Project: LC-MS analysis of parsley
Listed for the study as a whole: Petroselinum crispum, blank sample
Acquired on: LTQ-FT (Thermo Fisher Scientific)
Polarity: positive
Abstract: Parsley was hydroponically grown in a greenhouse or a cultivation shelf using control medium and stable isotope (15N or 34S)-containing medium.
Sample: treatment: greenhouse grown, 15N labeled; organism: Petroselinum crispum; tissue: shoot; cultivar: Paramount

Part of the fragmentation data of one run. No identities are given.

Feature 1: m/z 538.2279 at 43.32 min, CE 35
20-100%: m/z 503.0319 / 311.0826 / 502.3312 / 341.1774 / 358.7844 / 323.1577

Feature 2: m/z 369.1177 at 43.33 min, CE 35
0-20%: m/z 277.0284 / 155.1544 / 196.9721 / 327.1117 / 350.0118 / 169.0311 / 152.9483 / 136.9902 / 309.0958 / 341.3886 / 122.9645 / 279.0863 / 249.2308
20-100%: m/z 193.0824 / 215.0916 / 351.1119 / 235.1370 / 333.0043

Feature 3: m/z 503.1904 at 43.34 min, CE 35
0-20%: m/z 311.1449 / 341.1327 / 486.1911 / 292.1891 / 161.0142 / 175.0598 / 162.0624 / 176.1052 / 422.9809
20-100%: m/z 324.1271 / 323.1747 / 312.1354 / 342.0998

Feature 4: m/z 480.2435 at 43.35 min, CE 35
0-20%: m/z 452.4404 / 317.8699 / 229.2711 / 168.9960 / 255.0975 / 273.2319 / 385.7960 / 466.2032 / 330.3218 / 358.7668 / 418.4938 / 409.2107
20-100%: m/z 197.0081 / 462.3611 / 445.1909 / 444.4817 / 463.3634 / 395.1286

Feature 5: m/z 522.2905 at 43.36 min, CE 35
0-20%: m/z 457.1275 / 274.1513 / 468.0189 / 487.0641 / 383.0304 / 503.5319 / 477.2535 / 512.8149 / 315.2453 / 505.4801 / 461.2185 / 455.8977 / 481.0249
20-100%: m/z 478.2424 / 468.9987 / 504.4463 / 193.0298 / 175.1054

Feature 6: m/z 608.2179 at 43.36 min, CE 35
0-20%: m/z 407.0027 / 393.0469 / 291.1273 / 591.6785 / 389.1761 / 448.0912 / 425.2379 / 503.0106 / 315.8836 / 249.0965 / 544.4218 / 323.1031 / 380.7416
20-100%: m/z 592.4119 / 497.2694 / 271.2070 / 272.1270 / 593.3577

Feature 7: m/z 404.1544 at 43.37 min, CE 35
0-20%: m/z 376.2260 / 384.4341 / 342.1171 / 279.2805 / 372.1751 / 318.1714 / 388.8849 / 273.1174 / 348.2664 / 387.3940 / 343.0969 / 351.3010 / 390.3055 / 297.2063
20-100%: m/z 385.8394 / 369.1063 / 386.7160 / 341.3484

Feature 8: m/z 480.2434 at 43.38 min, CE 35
0-20%: m/z 314.1182 / 331.0806 / 319.3833 / 398.7408 / 417.4679 / 471.0241 / 213.1675 / 318.2516 / 423.0438
20-100%: m/z 462.2134 / 332.1598 / 197.0196 / 426.5167 / 409.1893 / 317.2170 / 463.2203 / 433.8576 / 151.0496

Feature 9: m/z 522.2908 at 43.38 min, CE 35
0-20%: m/z 486.7841 / 504.2470 / 486.1526 / 175.0491 / 427.0912 / 274.1541 / 512.8821 / 500.8380 / 477.1010 / 467.1500 / 505.1677 / 328.9691 / 441.0729 / 439.9238 / 457.2699 / 359.2418
20-100%: m/z 468.9343 / 478.3409

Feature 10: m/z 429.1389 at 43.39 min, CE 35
0-20%: m/z 385.2887 / 305.0183 / 341.2132
20-100%: m/z 371.2517 / 411.1903

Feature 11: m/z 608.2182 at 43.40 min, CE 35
0-20%: m/z 477.9421 / 448.1473 / 538.9684 / 407.2017 / 388.8910 / 207.1097 / 392.8688
20-100%: m/z 497.0298 / 592.2875 / 271.1399 / 272.0050 / 424.8219 / 593.3778 / 290.2013 / 395.0254 / 591.6118 / 381.1340 / 406.4539

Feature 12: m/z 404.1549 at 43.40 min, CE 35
0-20%: m/z 323.0201 / 343.1941 / 193.0968 / 347.2601 / 385.1670 / 354.3583 / 269.1844 / 241.2238 / 322.2252 / 242.1842 / 389.2306 / 362.1404
20-100%: m/z 369.1070 / 386.1759 / 211.1863 / 344.3655 / 390.1236 / 372.3409

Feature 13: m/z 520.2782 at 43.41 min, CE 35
0-20%: m/z 484.7108 / 424.9821
20-100%: m/z 466.9081

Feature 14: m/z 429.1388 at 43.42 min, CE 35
0-20%: m/z 304.9677 / 385.2697 / 401.2262 / 402.1133 / 414.2705 / 384.3779 / 249.2118 / 193.0601 / 340.3140 / 367.4264 / 287.1813 / 233.1524 / 358.1107 / 383.4476
20-100%: m/z 371.3778 / 411.2916

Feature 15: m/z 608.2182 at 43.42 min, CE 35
0-20%: m/z 394.0443 / 433.0776 / 592.2852 / 590.6376 / 374.8580 / 411.0438 / 248.2234 / 429.3853 / 289.1862 / 205.0450 / 573.2021 / 392.9554 / 411.9427 / 565.3369 / 290.1476 / 247.2015
20-100%: m/z 271.1469 / 591.3915

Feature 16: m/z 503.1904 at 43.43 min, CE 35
0-20%: m/z 313.1558 / 403.0789 / 310.9620 / 488.0543 / 161.1061 / 301.0685 / 391.0514 / 189.1833 / 175.9009 / 292.2832 / 293.0446
20-100%: m/z 461.2663 / 325.2540 / 487.1439 / 323.1478 / 324.0992 / 343.1945 / 312.3516

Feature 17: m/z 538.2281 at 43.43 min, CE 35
0-20%: m/z 324.2582 / 311.1512 / 359.3017 / 360.0687 / 340.8032 / 323.1704
20-100%: m/z 504.0593 / 342.0273 / 503.3779 / 521.2454 / 312.1760

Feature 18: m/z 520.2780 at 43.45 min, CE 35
0-20%: m/z 484.8523 / 425.0238
20-100%: m/z 466.9858

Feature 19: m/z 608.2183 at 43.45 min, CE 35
0-20%: m/z 393.8986 / 392.9579 / 429.1327 / 433.0559 / 290.1875 / 592.3146 / 247.0073 / 181.0097 / 205.1360 / 590.7679 / 247.9752 / 429.9048 / 375.9171 / 412.0241 / 447.3308 / 549.1865
20-100%: m/z 270.9970 / 591.3712

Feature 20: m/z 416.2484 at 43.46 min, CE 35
0-20%: m/z 352.8607 / 147.0335 / 235.1192
20-100%: m/z 399.1722

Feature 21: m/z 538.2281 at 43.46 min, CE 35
0-20%: m/z 312.0935 / 341.1600 / 359.9001 / 521.2340 / 324.1723 / 502.8536 / 311.1608 / 358.6952 / 330.1832 / 323.1340
20-100%: m/z 503.8901 / 342.1028

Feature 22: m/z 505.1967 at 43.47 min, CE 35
0-20%: m/z 311.1305 / 458.8983 / 161.0229 / 403.2271 / 342.1539 / 450.9790 / 297.2566 / 341.3055 / 162.1093 / 469.3137
20-100%: m/z 325.1611 / 487.1544 / 323.1010 / 324.1810 / 313.3140 / 343.1819 / 461.1249 / 312.2451

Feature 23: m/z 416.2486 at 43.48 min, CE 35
0-20%: m/z 353.0619 / 235.0312 / 278.9460
20-100%: m/z 399.1020

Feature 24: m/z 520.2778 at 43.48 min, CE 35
0-20%: m/z 485.7744 / 426.0344
20-100%: m/z 468.0208 / 467.3812

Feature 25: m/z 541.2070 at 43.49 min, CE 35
20-100%: m/z 523.1970

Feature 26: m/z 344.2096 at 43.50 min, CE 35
0-20%: m/z 288.0378 / 326.9165 / 316.1285 / 272.1406 / 329.2818 / 198.0707 / 315.1701 / 165.1381 / 188.9047 / 308.3337 / 145.0681 / 312.2996 / 271.1764 / 193.0355 / 163.8416
20-100%: m/z 326.2716 / 330.1690 / 320.2360

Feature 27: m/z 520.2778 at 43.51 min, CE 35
0-20%: m/z 485.3939 / 426.0311 / 486.1027
20-100%: m/z 467.9915 / 467.2101

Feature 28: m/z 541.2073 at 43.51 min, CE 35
20-100%: m/z 523.2339

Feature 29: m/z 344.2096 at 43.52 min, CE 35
0-20%: m/z 306.9863 / 149.1223 / 256.1417 / 326.9738 / 302.1513 / 300.2852 / 217.9268 / 215.0770 / 151.0393 / 165.0750 / 281.2944 / 147.1483 / 283.2131 / 329.2319
20-100%: m/z 326.2116 / 315.3623 / 330.3057

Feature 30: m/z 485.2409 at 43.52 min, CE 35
0-20%: m/z 353.1932 / 335.1497 / 289.0936 / 468.1765 / 191.1165 / 318.9691 / 397.3275 / 305.0743 / 291.0867 / 365.2087 / 391.1518 / 449.3130
20-100%: m/z 467.2517 / 441.2484 / 333.1876 / 323.1686
